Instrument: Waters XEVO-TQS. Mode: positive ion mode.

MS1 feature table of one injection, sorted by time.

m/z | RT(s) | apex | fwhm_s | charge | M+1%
328.728 | 374 | 4.0e7 | 14 | - | -
326.487 | 374 | 4.0e7 | 14 | - | -
328.664 | 374 | 3.9e7 | 16 | - | -
327.384 | 374 | 3.8e7 | 12 | - | -
328.536 | 374 | 3.4e7 | 14 | - | -
328.600 | 374 | 3.3e7 | 16 | - | -
329.305 | 374 | 3.3e7 | 16 | - | -
327.448 | 374 | 2.5e7 | 14 | - | -
657.554 | 376 | 1.0e8 | 6 | - | -
657.618 | 376 | 8.7e7 | 6 | - | -
657.682 | 376 | 7.1e7 | 8 | - | -
655.762 | 376 | 5.3e7 | 8 | - | -
622.920 | 376 | 2.2e7 | 16 | - | -
470.227 | 378 | 1.0e8 | 10 | - | -
790.330 | 378 | 1.0e8 | 8 | - | -
790.138 | 378 | 1.0e8 | 8 | - | -
787.833 | 378 | 1.0e8 | 8 | - | -
556.914 | 378 | 1.0e8 | 6 | - | -
834.374 | 378 | 1.0e8 | 8 | - | -
833.990 | 378 | 1.0e8 | 8 | - | -
536.107 | 378 | 1.0e8 | 6 | - | -
492.251 | 378 | 1.0e8 | 8 | - | -
579.129 | 378 | 9.8e7 | 6 | - | -
579.193 | 378 | 9.8e7 | 6 | - | -
579.770 | 378 | 9.4e7 | 6 | - | -
701.728 | 378 | 9.4e7 | 8 | - | -
790.394 | 378 | 9.3e7 | 8 | - | -
579.834 | 378 | 9.1e7 | 6 | - | -
601.473 | 378 | 8.9e7 | 6 | - | -
601.537 | 378 | 8.7e7 | 6 | - | -
790.522 | 378 | 8.6e7 | 8 | - | -
492.315 | 378 | 8.4e7 | 8 | - | -
424.897 | 378 | 8.0e7 | 16 | - | -
514.403 | 378 | 7.8e7 | 8 | - | -
743.788 | 378 | 7.7e7 | 8 | - | -
490.714 | 378 | 6.2e7 | 8 | - | -
623.368 | 378 | 4.8e7 | 10 | - | -
623.496 | 378 | 4.7e7 | 10 | - | -
623.688 | 378 | 4.6e7 | 14 | - | -
623.432 | 378 | 4.6e7 | 14 | - | -
623.304 | 378 | 4.4e7 | 10 | - | -
623.176 | 378 | 3.6e7 | 10 | - | -
623.112 | 378 | 3.6e7 | 16 | - | -
623.240 | 378 | 3.6e7 | 10 | - | -
622.984 | 378 | 3.4e7 | 12 | - | -
623.048 | 378 | 3.4e7 | 12 | - | -
357.285 | 380 | 2.2e7 | 14 | - | -
357.093 | 380 | 2.0e7 | 12 | - | -
144.760 | 384 | 4.9e7 | 12 | - | -
144.824 | 384 | 4.7e7 | 12 | - | -
145.016 | 384 | 4.5e7 | 12 | - | -
144.952 | 384 | 4.4e7 | 12 | - | -
144.696 | 384 | 4.2e7 | 12 | - | -
145.144 | 384 | 4.0e7 | 12 | - | -
144.632 | 384 | 3.9e7 | 12 | - | -
144.568 | 384 | 3.9e7 | 12 | - | -
145.208 | 384 | 3.5e7 | 12 | - | -
144.504 | 384 | 3.5e7 | 12 | - | -
144.440 | 384 | 2.6e7 | 12 | - | -
147.130 | 384 | 2.3e7 | 10 | - | -
146.873 | 384 | 2.2e7 | 10 | - | -
147.194 | 384 | 2.0e7 | 10 | - | -
147.065 | 384 | 2.0e7 | 12 | - | -
146.553 | 384 | 1.9e7 | 10 | - | -
146.617 | 384 | 1.9e7 | 10 | - | -
279.105 | 384 | 1.9e7 | 24 | - | -
278.913 | 384 | 1.7e7 | 24 | - | -
146.489 | 384 | 1.6e7 | 10 | - | -
279.297 | 384 | 1.5e7 | 27 | - | -
279.425 | 384 | 1.0e7 | 18 | - | -
144.376 | 384 | 8.0e6 | 10 | - | -
145.272 | 386 | 2.9e7 | 12 | - | -
146.745 | 386 | 2.0e7 | 12 | - | -
278.657 | 386 | 1.5e7 | 20 | - | -
145.400 | 386 | 1.3e7 | 8 | - | -
370.923 | 393 | 2.4e7 | 12 | - | -
370.859 | 393 | 2.1e7 | 12 | - | -
371.051 | 393 | 2.1e7 | 12 | - | -
371.435 | 393 | 2.0e7 | 8 | - | -
371.243 | 393 | 2.0e7 | 12 | - | -
371.179 | 393 | 2.0e7 | 12 | - | -
371.115 | 393 | 1.9e7 | 12 | - | -
370.795 | 393 | 1.8e7 | 10 | - | -
371.307 | 393 | 1.7e7 | 12 | - | -
371.371 | 393 | 1.7e7 | 10 | - | -
370.731 | 393 | 1.7e7 | 10 | - | -
370.987 | 393 | 1.6e7 | 12 | - | -
370.667 | 393 | 1.4e7 | 8 | - | -
371.499 | 393 | 1.3e7 | 10 | - | -
278.721 | 395 | 1.5e7 | 20 | - | -
278.593 | 395 | 1.0e7 | 18 | - | -
87.892 | 397 | 8.7e7 | 10 | - | -
88.020 | 397 | 8.7e7 | 8 | - | -
56.063 | 397 | 1.6e7 | 10 | - | -
55.935 | 397 | 1.4e7 | 12 | - | -
55.871 | 397 | 1.3e7 | 8 | - | -
56.191 | 397 | 1.3e7 | 12 | - | -
55.999 | 397 | 1.2e7 | 10 | - | -
56.127 | 397 | 1.2e7 | 10 | - | -
55.807 | 397 | 1.1e7 | 10 | - | -
